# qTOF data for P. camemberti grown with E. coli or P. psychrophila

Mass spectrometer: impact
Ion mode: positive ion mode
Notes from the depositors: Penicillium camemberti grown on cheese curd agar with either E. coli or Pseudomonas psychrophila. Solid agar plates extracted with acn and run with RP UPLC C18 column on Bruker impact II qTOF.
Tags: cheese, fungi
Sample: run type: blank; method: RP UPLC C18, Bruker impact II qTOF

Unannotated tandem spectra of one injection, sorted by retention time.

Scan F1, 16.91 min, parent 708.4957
# Product m/z | I(rel) (%)
59.048 | 13
81.030 | 55
81.069 | 8
89.059 | 7
99.080 | 100
100.083 | 7
101.095 | 14
115.075 | 23
117.090 | 26
124.080 | 6
133.085 | 7
146.092 | 6
157.121 | 82
158.125 | 9
215.162 | 6
295.186 | 8
353.228 | 9
371.238 | 14
411.269 | 6
429.280 | 15
469.312 | 6
487.322 | 7

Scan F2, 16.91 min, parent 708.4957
# Product m/z | I(rel) (%)
57.032 | 8
59.049 | 13
73.027 | 9
81.030 | 62
81.069 | 12
87.043 | 9
89.059 | 16
97.064 | 9
99.079 | 100
101.096 | 11
102.066 | 9
115.074 | 35
117.090 | 17
124.079 | 11
157.121 | 48
295.185 | 15
353.227 | 19
371.238 | 24
411.268 | 10
429.279 | 23
430.280 | 8
487.318 | 13

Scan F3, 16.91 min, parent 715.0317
# Product m/z | I(rel) (%)
157.122 | 3
708.501 | 4
708.999 | 4
711.502 | 18
712.002 | 20
712.130 | 5
712.502 | 13
712.801 | 4
713.005 | 5
713.446 | 5
713.489 | 10
715.033 | 100

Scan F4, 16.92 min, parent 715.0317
# Product m/z | I(rel) (%)
59.049 | 10
73.027 | 6
81.030 | 44
81.069 | 10
87.044 | 5
89.059 | 10
99.079 | 100
100.083 | 6
101.095 | 12
102.066 | 7
115.074 | 24
117.090 | 22
157.121 | 67
158.124 | 7
215.162 | 8
353.228 | 8
371.237 | 11
429.279 | 8
698.464 | 5
711.502 | 8
712.000 | 10
712.500 | 5

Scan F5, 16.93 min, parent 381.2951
# Product m/z | I(rel) (%)
71.084 | 3
183.020 | 2
239.234 | 7
240.259 | 3
243.952 | 2
271.128 | 3
273.111 | 3
278.148 | 3
293.176 | 3
297.036 | 2
327.255 | 4
338.347 | 4
358.188 | 4
366.375 | 3
367.267 | 3
371.309 | 3
378.823 | 3
379.126 | 3
379.243 | 3
379.283 | 3
379.314 | 4
381.295 | 100

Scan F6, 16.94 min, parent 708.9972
# Product m/z | I(rel) (%)
99.079 | 4
101.095 | 2
157.121 | 13
206.137 | 2
215.162 | 10
233.173 | 3
235.158 | 3
264.179 | 5
273.204 | 5
293.200 | 5
293.701 | 2
322.220 | 6
322.722 | 2
331.245 | 3
351.241 | 5
351.743 | 2
380.261 | 3
467.324 | 2
706.017 | 20
706.519 | 21
707.023 | 9
708.997 | 100

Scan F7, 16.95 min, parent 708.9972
# Product m/z | I(rel) (%)
59.049 | 16
73.027 | 15
80.053 | 11
81.030 | 69
81.069 | 17
87.043 | 9
89.058 | 15
99.079 | 100
101.094 | 14
102.066 | 9
115.075 | 38
117.089 | 22
157.122 | 42
255.155 | 11
295.185 | 20
313.196 | 12
353.225 | 23
371.237 | 20
411.270 | 12
429.279 | 26
469.310 | 10
487.322 | 14

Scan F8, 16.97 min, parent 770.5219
# Product m/z | I(rel) (%)
210.123 | 2
323.718 | 2
514.986 | 2
544.744 | 3
596.800 | 2
706.860 | 2
716.131 | 2
721.120 | 2
760.039 | 2
766.497 | 3
766.729 | 2
767.454 | 2
767.761 | 2
767.988 | 3
768.042 | 31
768.171 | 4
768.261 | 3
768.545 | 37
768.787 | 3
768.902 | 2
768.943 | 4
770.521 | 100

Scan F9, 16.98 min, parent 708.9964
# Product m/z | I(rel) (%)
99.079 | 4
157.121 | 16
206.138 | 2
215.163 | 11
233.175 | 2
235.160 | 4
264.179 | 6
273.205 | 5
291.217 | 2
293.201 | 6
322.221 | 6
322.722 | 2
331.246 | 3
351.241 | 5
351.742 | 2
380.263 | 4
409.283 | 4
409.784 | 2
706.019 | 21
706.520 | 17
707.023 | 10
708.999 | 100

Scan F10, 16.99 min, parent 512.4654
# Product m/z | I(rel) (%)
101.069 | 1
107.969 | 1
152.043 | 1
170.110 | 1
226.965 | 1
270.241 | 12
270.277 | 1
271.243 | 1
286.211 | 1
288.252 | 3
295.192 | 1
342.333 | 1
392.940 | 1
442.908 | 1
453.797 | 1
480.874 | 1
494.299 | 1
494.452 | 2
495.452 | 1
510.347 | 1
510.678 | 1
512.464 | 100

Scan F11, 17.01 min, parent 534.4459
# Product m/z | I(rel) (%)
157.118 | 1
204.151 | 1
206.137 | 1
259.845 | 1
298.874 | 1
323.228 | 1
332.224 | 1
339.250 | 1
357.922 | 1
370.330 | 1
405.244 | 1
513.240 | 1
522.352 | 1
522.881 | 1
523.465 | 1
531.317 | 1
531.385 | 1
532.272 | 1
532.383 | 7
532.427 | 1
532.478 | 1
534.446 | 100

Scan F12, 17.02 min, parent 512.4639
# Product m/z | I(rel) (%)
124.083 | 1
228.148 | 1
257.167 | 1
270.241 | 15
271.244 | 2
272.243 | 1
288.250 | 4
289.257 | 1
316.284 | 1
494.456 | 2
512.464 | 100
